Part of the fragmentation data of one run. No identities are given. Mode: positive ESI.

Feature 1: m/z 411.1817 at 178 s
88.110 | 0.032
88.115 | 0.073
104.995 | 0.035
105.070 | 0.070
133.063 | 0.620
137.131 | 0.040
262.980 | 0.028
272.887 | 0.113
277.105 | 0.057
329.245 | 0.125
351.306 | 0.097
351.320 | 0.193
411.178 | 1.000

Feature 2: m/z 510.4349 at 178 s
57.073 | 0.019
85.105 | 0.020
86.097 | 0.023
87.049 | 0.017
88.114 | 0.032
104.109 | 0.160
125.002 | 0.020
133.085 | 0.053
177.110 | 0.037
184.071 | 0.379
239.153 | 0.016
283.175 | 0.068
299.300 | 0.071
343.229 | 0.020
405.357 | 0.029
492.342 | 0.226
493.407 | 0.559
510.433 | 1.000

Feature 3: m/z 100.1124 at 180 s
53.041 | 0.030
54.898 | 0.013
55.057 | 1.000
58.067 | 0.018
59.072 | 0.013
67.054 | 0.012
83.087 | 0.810
100.114 | 0.939

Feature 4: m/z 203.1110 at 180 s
83.000 | 0.815
101.008 | 0.662
102.952 | 0.023
119.015 | 0.025
143.017 | 0.136
143.056 | 1.000
161.099 | 0.087
185.133 | 0.186

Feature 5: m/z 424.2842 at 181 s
88.112 | 0.066
89.059 | 0.098
100.117 | 0.023
133.084 | 0.117
149.030 | 0.045
177.110 | 0.048
195.122 | 0.067
222.122 | 0.055
237.150 | 0.294
239.150 | 0.567
266.158 | 0.064
282.148 | 0.046
323.227 | 0.440
325.283 | 0.025
325.306 | 0.033
337.216 | 0.059
364.247 | 0.026
383.236 | 0.090
389.332 | 0.018
406.311 | 0.056
407.338 | 0.351
424.284 | 1.000

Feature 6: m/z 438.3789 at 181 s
88.113 | 0.075
89.062 | 0.117
97.066 | 0.043
102.126 | 0.011
121.105 | 0.012
133.083 | 0.177
133.095 | 0.050
150.027 | 0.027
169.025 | 0.155
177.118 | 0.043
239.148 | 0.987
256.967 | 0.035
351.199 | 0.102
375.291 | 0.084
393.289 | 0.065
403.244 | 0.022
403.309 | 0.022
420.360 | 0.022
421.291 | 0.089
421.348 | 0.560
438.375 | 1.000

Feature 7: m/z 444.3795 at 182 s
59.063 | 0.311
59.089 | 0.010
88.111 | 0.006
100.112 | 0.041
185.120 | 0.008
219.211 | 0.005
309.214 | 0.013
310.213 | 0.058
311.294 | 0.020
315.183 | 0.010
323.228 | 0.091
324.230 | 0.264
383.247 | 0.005
384.188 | 0.007
384.250 | 0.085
384.294 | 0.005
409.235 | 0.006
409.379 | 0.011
427.262 | 0.010
427.309 | 0.016
427.364 | 0.008
444.378 | 1.000

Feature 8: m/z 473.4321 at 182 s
59.063 | 0.158
88.076 | 0.028
88.113 | 0.884
301.142 | 0.025
390.132 | 0.013
413.266 | 0.333
413.295 | 0.010
415.290 | 0.020
420.219 | 0.026
473.432 | 1.000

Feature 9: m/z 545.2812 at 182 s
133.100 | 0.011
144.945 | 0.014
165.031 | 0.045
183.041 | 0.114
229.003 | 0.285
361.108 | 0.012
379.110 | 0.103
397.195 | 0.019
433.791 | 0.023
435.168 | 1.000
485.211 | 0.011
485.280 | 0.011
545.281 | 0.416

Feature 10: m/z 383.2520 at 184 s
309.209 | 0.015
323.226 | 1.000
324.231 | 0.012
341.235 | 0.018
383.252 | 0.339

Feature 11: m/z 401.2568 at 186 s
59.061 | 0.171
88.111 | 0.066
88.115 | 0.181
89.114 | 0.133
183.081 | 0.084
184.085 | 0.190
197.051 | 0.066
311.295 | 0.320
312.296 | 1.000
323.228 | 0.809
341.090 | 0.652
341.193 | 0.346
341.201 | 0.058
343.191 | 0.144
353.195 | 0.088
366.255 | 0.134
366.346 | 0.209
383.239 | 0.092
383.276 | 0.122
383.334 | 0.122
384.172 | 0.122
401.258 | 0.775

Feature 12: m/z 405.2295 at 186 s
59.064 | 0.023
95.084 | 0.007
285.023 | 0.012
322.188 | 0.018
323.223 | 0.033
327.285 | 0.056
327.956 | 0.025
345.215 | 0.132
347.227 | 0.017
387.282 | 0.009
387.367 | 0.013
405.229 | 1.000

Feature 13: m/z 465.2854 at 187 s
88.108 | 0.012
95.091 | 0.011
120.967 | 0.019
178.022 | 0.023
253.256 | 0.024
323.229 | 0.013
339.197 | 0.014
339.234 | 0.014
383.253 | 0.024
405.228 | 1.000
405.269 | 0.041
405.312 | 0.059
430.263 | 0.141
447.419 | 0.024
448.284 | 0.018

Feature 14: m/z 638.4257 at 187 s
59.063 | 0.076
337.019 | 0.024
354.187 | 0.024
363.180 | 0.019
367.283 | 0.019
393.091 | 0.019
482.217 | 0.029
526.187 | 0.072
526.198 | 0.037
553.251 | 0.030
578.294 | 0.023
582.221 | 0.024
582.247 | 0.184
582.275 | 0.035
593.344 | 0.048
593.372 | 0.048
620.305 | 0.032
621.278 | 0.024
621.303 | 0.020
621.322 | 0.024
621.334 | 0.016
638.425 | 1.000

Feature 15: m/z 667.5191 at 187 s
309.209 | 0.177
323.224 | 0.255
383.245 | 0.036
607.493 | 0.231
667.517 | 1.000

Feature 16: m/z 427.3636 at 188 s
82.944 | 0.091
127.022 | 0.026
159.020 | 0.027
175.047 | 0.126
293.231 | 0.068
301.138 | 0.021
305.234 | 0.027
307.247 | 1.000
309.247 | 0.038
319.254 | 0.016
325.254 | 0.033
349.256 | 0.040
356.265 | 0.012
367.193 | 0.023
367.270 | 0.175
367.296 | 0.213
368.286 | 0.012
371.198 | 0.151
392.351 | 0.042
409.282 | 0.028
409.412 | 0.019
410.408 | 0.012

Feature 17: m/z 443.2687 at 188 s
309.211 | 0.188
323.226 | 1.000
341.235 | 0.019
383.247 | 0.247
443.267 | 0.242

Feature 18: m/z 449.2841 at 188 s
59.063 | 0.473
104.992 | 0.081
117.011 | 0.018
243.019 | 0.077
315.228 | 0.089
329.238 | 0.013
361.102 | 0.014
367.282 | 1.000
389.260 | 0.346
407.263 | 0.019
417.153 | 0.029
429.371 | 0.020
449.284 | 0.596

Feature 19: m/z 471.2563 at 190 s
127.013 | 0.007
323.230 | 0.031
327.292 | 0.035
328.294 | 0.220
394.211 | 0.009
411.271 | 0.024
411.310 | 0.006
413.268 | 0.029
436.292 | 0.196
454.302 | 0.065
454.370 | 0.006
456.314 | 0.009
471.258 | 1.000

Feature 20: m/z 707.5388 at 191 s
184.071 | 0.005
253.255 | 0.036
254.254 | 0.017
271.255 | 0.007
327.289 | 0.188
328.293 | 0.188
345.300 | 0.302
346.304 | 0.272
361.176 | 0.008
362.327 | 0.173
363.077 | 0.029
363.165 | 0.011
363.329 | 0.211
367.282 | 0.010
413.263 | 0.005
647.447 | 0.023
663.464 | 0.013
707.540 | 1.000

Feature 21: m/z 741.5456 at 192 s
184.074 | 0.254
285.169 | 0.099
351.312 | 0.110
367.280 | 0.154
368.277 | 0.156
397.191 | 0.091
397.294 | 1.000
408.308 | 0.118
413.264 | 0.099
457.177 | 0.132
457.302 | 0.136
523.339 | 0.115
653.543 | 0.100
667.455 | 0.109
668.474 | 0.307
668.531 | 0.135
681.421 | 0.076
681.435 | 0.115
681.516 | 0.593
682.474 | 0.081
695.408 | 0.090
724.443 | 0.088

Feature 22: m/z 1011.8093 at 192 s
309.210 | 0.039
383.248 | 0.020
401.257 | 0.012
635.493 | 0.018
653.501 | 0.026
667.518 | 0.881
727.541 | 0.113
951.708 | 0.026
951.787 | 0.011
1011.811 | 1.000

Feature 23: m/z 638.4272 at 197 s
59.062 | 0.176
165.031 | 0.009
337.020 | 0.006
353.188 | 0.020
354.191 | 0.027
393.089 | 0.007
526.214 | 0.020
578.217 | 0.008
581.240 | 0.006
581.288 | 0.007
582.281 | 0.073
621.315 | 0.016
638.427 | 1.000

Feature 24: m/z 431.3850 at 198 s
88.113 | 0.029
95.087 | 0.022
147.116 | 0.022
161.034 | 0.106
173.130 | 0.025
175.148 | 0.045
181.161 | 0.068
193.158 | 0.038
198.186 | 0.031
208.164 | 0.024
211.172 | 0.031
225.006 | 0.037
227.166 | 0.027
228.194 | 0.165
243.016 | 0.022
244.191 | 0.129
244.252 | 0.061
375.116 | 0.030
401.222 | 0.044
413.247 | 0.034
413.326 | 0.029
431.386 | 1.000

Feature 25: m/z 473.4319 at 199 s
59.062 | 0.081
88.083 | 0.011
88.113 | 1.000
301.140 | 0.024
353.242 | 0.057
413.266 | 0.738
415.268 | 0.020
438.394 | 0.016
456.312 | 0.014
473.431 | 0.968

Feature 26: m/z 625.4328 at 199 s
59.064 | 0.007
104.108 | 0.008
223.051 | 0.016
335.171 | 0.010
361.198 | 0.018
413.259 | 0.032
453.116 | 0.016
505.178 | 0.017
505.200 | 0.008
507.227 | 0.012
509.182 | 0.056
521.209 | 0.021
545.251 | 0.017
552.413 | 0.013
565.172 | 0.009
565.248 | 0.203
565.286 | 0.058
565.371 | 0.013
581.170 | 0.013
607.444 | 0.009
608.418 | 0.009
625.433 | 1.000

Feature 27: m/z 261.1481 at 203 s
88.115 | 0.327
98.976 | 1.000
99.978 | 0.186
102.127 | 0.211
102.970 | 0.094
107.086 | 0.144
139.003 | 0.164
140.001 | 0.110
140.998 | 0.221
141.012 | 0.524
141.041 | 0.634
158.924 | 0.117
159.025 | 0.293
159.033 | 0.674
159.960 | 0.059
160.037 | 0.525
177.064 | 0.062
178.055 | 0.151
200.066 | 0.328
201.028 | 0.461
201.064 | 0.758
201.100 | 0.263

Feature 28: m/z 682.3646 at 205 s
59.061 | 0.012
119.088 | 0.008
133.066 | 0.008
237.163 | 0.005
353.188 | 0.025
397.205 | 0.005
519.282 | 0.006
531.280 | 0.017
581.246 | 0.007
581.287 | 0.035
622.348 | 0.007
637.337 | 0.170
665.317 | 0.011
665.349 | 0.042
682.365 | 1.000

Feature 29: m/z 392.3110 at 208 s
57.072 | 0.024
71.087 | 0.035
113.133 | 0.022
114.137 | 0.012
121.029 | 0.017
149.023 | 1.000
150.027 | 0.517
167.034 | 0.133
168.037 | 0.068
261.149 | 0.011
262.153 | 0.021
279.160 | 0.038
280.163 | 0.077

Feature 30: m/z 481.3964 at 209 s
59.063 | 0.042
88.113 | 0.582
89.117 | 0.284
90.121 | 0.066
223.058 | 0.027
240.152 | 0.040
256.922 | 0.037
256.981 | 0.047
256.997 | 0.062
309.208 | 0.024
327.285 | 0.065
361.076 | 0.035
394.232 | 0.051
398.208 | 0.037
413.267 | 0.064
415.269 | 0.030
421.042 | 0.030
421.143 | 0.028
421.168 | 0.030
463.424 | 0.028
464.403 | 0.396
481.397 | 1.000

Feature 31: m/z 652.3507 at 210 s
88.113 | 0.175
133.087 | 0.006
261.111 | 0.012
262.110 | 0.008
262.147 | 0.008
367.273 | 0.032
368.271 | 0.020
413.253 | 0.011
414.267 | 0.010
532.130 | 0.008
570.186 | 0.005
590.160 | 0.015
592.220 | 0.007
592.258 | 0.005
635.327 | 0.005
635.360 | 0.015
635.403 | 0.007
635.464 | 0.007
635.509 | 0.008
635.550 | 0.009
650.232 | 0.005
652.351 | 1.000

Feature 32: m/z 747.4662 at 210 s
177.090 | 0.102
178.094 | 0.023
219.174 | 0.022
276.095 | 0.083
294.110 | 0.046
309.277 | 0.030
382.138 | 0.028
400.152 | 0.057
413.266 | 0.068
414.269 | 0.042
438.201 | 0.058
456.210 | 0.027
506.192 | 0.439
544.248 | 0.027
547.318 | 0.020
548.323 | 0.030
562.253 | 0.423
600.302 | 0.048
618.317 | 1.000
674.374 | 0.375
730.442 | 0.187
747.468 | 0.663

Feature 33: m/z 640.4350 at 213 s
88.111 | 0.016
133.091 | 0.012
177.118 | 0.010
220.177 | 0.018
249.111 | 0.010
250.170 | 0.055
250.184 | 0.020
250.200 | 0.016
276.238 | 0.018
371.230 | 0.028
413.267 | 0.013
447.385 | 0.865
471.368 | 0.016
471.391 | 0.051
481.208 | 0.018
495.229 | 0.009
536.194 | 0.010
555.311 | 0.020
577.384 | 0.020
580.200 | 0.031
595.404 | 0.030
640.445 | 1.000

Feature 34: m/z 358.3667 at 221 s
57.073 | 0.007
88.077 | 0.008
88.114 | 0.013
106.088 | 0.006
149.023 | 0.010
152.057 | 0.006
165.072 | 0.005
228.101 | 0.007
229.039 | 0.009
251.055 | 0.008
265.054 | 0.008
298.309 | 0.105
313.131 | 0.009
313.324 | 0.016
340.356 | 0.032
341.092 | 0.212
341.358 | 0.006
358.368 | 1.000

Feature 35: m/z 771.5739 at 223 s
283.257 | 0.012
301.142 | 0.014
309.277 | 0.091
381.282 | 0.028
381.303 | 0.034
382.316 | 0.014
413.265 | 1.000
436.326 | 0.011
711.352 | 0.014
711.398 | 0.014
711.448 | 0.014
767.895 | 0.015
768.285 | 0.019
768.489 | 0.019

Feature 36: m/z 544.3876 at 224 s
88.114 | 0.189
154.099 | 0.019
154.122 | 0.013
167.996 | 0.009
173.084 | 0.014
184.078 | 0.023
227.087 | 0.016
413.261 | 0.014
484.136 | 0.008
485.337 | 0.015
485.359 | 0.015
509.335 | 0.046
526.335 | 0.071
527.459 | 0.024
544.391 | 1.000

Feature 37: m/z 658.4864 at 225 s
133.065 | 0.016
133.083 | 0.006
177.091 | 0.231
267.129 | 0.008
268.123 | 0.015
459.259 | 0.050
598.438 | 0.006
641.408 | 0.009
658.490 | 1.000

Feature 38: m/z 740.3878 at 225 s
88.113 | 0.117
214.989 | 0.082
275.011 | 0.036
309.271 | 0.041
413.263 | 0.063
414.269 | 0.145
426.322 | 0.071
444.324 | 0.055
504.348 | 0.049
532.348 | 0.030
540.345 | 0.057
559.320 | 0.031
559.340 | 0.061
560.337 | 0.246
619.348 | 0.054
620.351 | 0.386
679.405 | 0.034
680.376 | 1.000
680.418 | 0.105
682.325 | 0.034
699.253 | 0.046
723.536 | 0.035

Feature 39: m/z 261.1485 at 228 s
81.038 | 0.113
88.111 | 0.315
98.975 | 1.000
99.980 | 0.273
99.991 | 0.126
140.004 | 0.472
141.001 | 0.199
141.014 | 0.249
158.997 | 0.688
159.031 | 0.291
159.039 | 0.159
159.995 | 0.664
160.029 | 0.266
160.041 | 0.398
178.062 | 0.084
201.025 | 0.119
201.059 | 0.238
201.105 | 0.536
220.062 | 0.125

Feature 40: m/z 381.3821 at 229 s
88.110 | 0.021
102.126 | 0.034
102.133 | 0.040
121.029 | 0.033
127.086 | 0.017
172.982 | 0.029
195.122 | 0.105
196.131 | 0.029
199.074 | 0.231
200.969 | 0.021
255.177 | 0.018
260.956 | 0.042
265.275 | 0.045
279.086 | 0.019
319.307 | 0.020
321.219 | 0.020
336.328 | 0.083
347.275 | 0.028
353.187 | 0.049
363.316 | 0.021
364.320 | 0.022
381.386 | 1.000

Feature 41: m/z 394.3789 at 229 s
59.063 | 0.789
71.088 | 0.028
88.110 | 0.027
89.061 | 0.024
127.088 | 0.022
133.083 | 0.025
149.024 | 0.234
150.026 | 0.318
151.028 | 0.364
152.030 | 0.196
167.032 | 0.028
169.038 | 0.083
170.045 | 0.056
195.123 | 0.107
264.156 | 0.017
281.170 | 0.023
282.163 | 0.054
349.337 | 0.020
352.202 | 0.020
377.282 | 0.041
377.327 | 0.176
394.380 | 1.000

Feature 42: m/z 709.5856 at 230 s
59.053 | 0.017
115.072 | 0.015
117.093 | 0.035
175.133 | 0.093
233.174 | 0.067
251.184 | 0.014
291.220 | 0.051
309.281 | 0.016
319.151 | 0.020
374.272 | 0.028
425.310 | 1.000
622.551 | 0.017
649.366 | 0.017
649.720 | 0.013
674.484 | 0.013
692.344 | 0.022
692.378 | 0.018
692.409 | 0.013
692.561 | 0.350
706.045 | 0.060
706.441 | 0.018
709.593 | 0.552

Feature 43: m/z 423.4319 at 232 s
88.077 | 0.035
88.113 | 1.000
89.118 | 0.026
149.024 | 0.051
214.992 | 0.070
257.040 | 0.049
258.986 | 0.026
301.032 | 0.027
322.199 | 0.032
324.327 | 0.204
346.022 | 0.032
360.317 | 0.047
363.220 | 0.041
363.263 | 0.033
365.335 | 0.026
378.280 | 0.025
388.324 | 0.049
392.278 | 0.031
405.374 | 0.200
406.221 | 0.026
406.303 | 0.054
423.429 | 0.365

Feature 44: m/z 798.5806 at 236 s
113.134 | 0.019
149.023 | 0.205
167.034 | 0.061
261.148 | 0.033
279.160 | 0.086
391.285 | 1.000
408.312 | 0.038
780.559 | 0.014
798.585 | 0.154

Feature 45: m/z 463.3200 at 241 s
59.063 | 0.029
73.074 | 0.018
100.116 | 0.028
166.089 | 0.038
167.071 | 0.018
298.980 | 0.030
342.018 | 0.058
358.936 | 0.027
380.186 | 0.046
384.819 | 0.027
400.354 | 0.049
403.252 | 0.056
404.377 | 0.028
421.206 | 0.029
428.348 | 0.072
430.074 | 0.022
445.321 | 0.030
445.373 | 0.059
445.397 | 0.053
446.131 | 0.015
446.365 | 0.109
463.317 | 1.000

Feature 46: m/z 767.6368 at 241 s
59.051 | 0.013
117.091 | 0.046
175.133 | 0.089
233.175 | 0.056
291.214 | 0.042
309.278 | 0.012
349.257 | 0.018
483.353 | 1.000
750.608 | 0.366
767.635 | 0.644

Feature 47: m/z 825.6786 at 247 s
117.091 | 0.035
175.133 | 0.074
233.175 | 0.056
291.216 | 0.045
349.261 | 0.023
407.302 | 0.012
413.265 | 0.011
541.394 | 1.000
808.649 | 0.365
825.675 | 0.841

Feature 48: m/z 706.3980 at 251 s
88.113 | 0.125
184.077 | 0.010
309.279 | 0.029
310.285 | 0.011
316.188 | 0.014
413.264 | 0.032
619.350 | 0.013
628.155 | 0.007
644.262 | 0.010
644.390 | 0.013
646.191 | 0.014
646.236 | 0.012
646.297 | 0.007
646.410 | 0.015
671.525 | 0.011
689.366 | 0.016
689.433 | 0.030
701.956 | 0.024
702.194 | 0.009
702.840 | 0.009
703.039 | 0.007
706.399 | 1.000

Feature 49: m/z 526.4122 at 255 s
59.062 | 0.008
88.114 | 0.011
89.059 | 0.010
100.117 | 0.021
133.064 | 0.119
177.091 | 0.808
184.078 | 0.016
327.179 | 0.239
327.210 | 0.010
413.259 | 0.016
491.445 | 0.064
509.381 | 0.027
526.410 | 1.000

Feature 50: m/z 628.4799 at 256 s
104.108 | 0.075
119.082 | 0.024
133.064 | 0.076
146.984 | 0.027
177.090 | 0.890
331.305 | 0.018
355.064 | 0.037
414.260 | 0.030
415.233 | 0.103
415.260 | 0.038
423.370 | 0.020
423.387 | 0.028
453.357 | 0.031
485.346 | 0.033
525.342 | 0.023
568.131 | 0.023
569.359 | 1.000
611.416 | 0.200
611.486 | 0.049

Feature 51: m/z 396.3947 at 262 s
59.063 | 1.000
88.113 | 0.029
102.127 | 0.018
338.343 | 0.027
351.345 | 0.070
379.278 | 0.012
379.311 | 0.048
396.394 | 0.854

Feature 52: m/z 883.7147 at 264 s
117.091 | 0.037
175.132 | 0.071
233.174 | 0.055
291.215 | 0.051
349.262 | 0.033
407.296 | 0.023
465.341 | 0.013
599.434 | 1.000
866.693 | 0.357
883.718 | 0.929

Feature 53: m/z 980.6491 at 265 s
133.087 | 0.222
177.112 | 0.119
283.174 | 0.114
309.278 | 1.000
310.285 | 0.128
327.205 | 0.074
371.224 | 0.143
415.256 | 0.108
476.300 | 0.080
503.305 | 0.105
608.385 | 0.073
642.273 | 0.074
643.294 | 0.309
652.489 | 0.082
696.507 | 0.080
723.522 | 0.070
740.535 | 0.111
785.556 | 0.087
974.952 | 0.226
975.266 | 0.070
976.375 | 0.211
976.628 | 0.419

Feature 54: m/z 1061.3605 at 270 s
133.086 | 0.014
177.114 | 0.016
307.262 | 0.033
309.278 | 0.125
310.284 | 0.032
371.228 | 0.029
415.256 | 0.020
459.272 | 0.015
476.303 | 0.017
608.471 | 0.012
650.474 | 0.014
653.338 | 0.013
724.240 | 0.014
1050.000 | 0.023
1050.042 | 0.014
1055.352 | 0.018
1055.687 | 0.069
1056.001 | 0.020
1056.039 | 0.019
1057.838 | 0.033
1057.933 | 0.027
1061.357 | 1.000

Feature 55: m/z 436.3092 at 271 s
57.073 | 0.026
71.088 | 0.038
88.111 | 0.014
98.976 | 0.025
113.134 | 0.034
149.023 | 0.756
167.034 | 0.164
261.145 | 0.057
279.165 | 0.133
353.205 | 0.015
372.268 | 0.015
374.272 | 0.123
376.288 | 1.000
390.042 | 0.029
391.284 | 0.959
394.298 | 0.031
419.164 | 0.071
419.313 | 0.034

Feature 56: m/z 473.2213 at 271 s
117.010 | 0.015
147.020 | 0.086
147.116 | 0.030
159.019 | 0.014
165.031 | 0.038
210.990 | 0.026
215.080 | 0.012
223.053 | 0.010
229.001 | 0.038
305.032 | 0.044
361.096 | 0.094
361.192 | 0.014
387.145 | 0.011
413.266 | 0.102
417.159 | 1.000
473.220 | 0.519

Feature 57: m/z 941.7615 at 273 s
117.091 | 0.022
175.133 | 0.063
233.174 | 0.047
291.217 | 0.037
349.256 | 0.028
407.297 | 0.023
465.335 | 0.011
657.475 | 0.896
924.729 | 0.307
941.756 | 1.000

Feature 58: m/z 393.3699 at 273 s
57.072 | 0.031
67.057 | 0.021
71.088 | 0.056
72.090 | 0.021
109.102 | 0.105
113.132 | 0.029
114.136 | 0.023
121.030 | 0.020
122.032 | 0.017
149.023 | 1.000
150.027 | 0.982
151.029 | 0.580
167.034 | 0.109
168.038 | 0.113
169.039 | 0.095
261.149 | 0.012
262.153 | 0.024
263.155 | 0.025
279.159 | 0.019
280.161 | 0.056
281.167 | 0.101
393.373 | 0.188

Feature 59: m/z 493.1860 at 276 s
102.129 | 0.247
103.133 | 0.063
131.086 | 0.012
142.078 | 0.011
147.119 | 0.015
159.080 | 0.039
205.040 | 0.019
223.051 | 0.198
241.063 | 0.033
287.024 | 0.021
305.034 | 0.020
335.181 | 0.024
364.180 | 0.019
377.090 | 0.013
416.155 | 0.011
420.241 | 0.025
433.146 | 0.034
437.130 | 0.021
476.182 | 0.013
476.296 | 0.029
476.333 | 0.038
493.192 | 1.000

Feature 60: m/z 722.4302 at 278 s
60.083 | 0.010
100.113 | 0.009
101.111 | 0.008
102.129 | 0.396
509.188 | 0.012
565.248 | 0.011
621.310 | 0.197
623.316 | 0.007
720.123 | 0.009
722.430 | 1.000

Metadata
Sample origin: Rattus norvegicus
Run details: material: plasma; sex: Male; method: RP LC-QTOF; time: 4 week of age; treatment: untrained control; strain: low capacity runner (LCR)
Data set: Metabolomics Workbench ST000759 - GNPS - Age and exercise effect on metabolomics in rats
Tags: Metabolomics Workbench, ST000759, MS analysis
Accession: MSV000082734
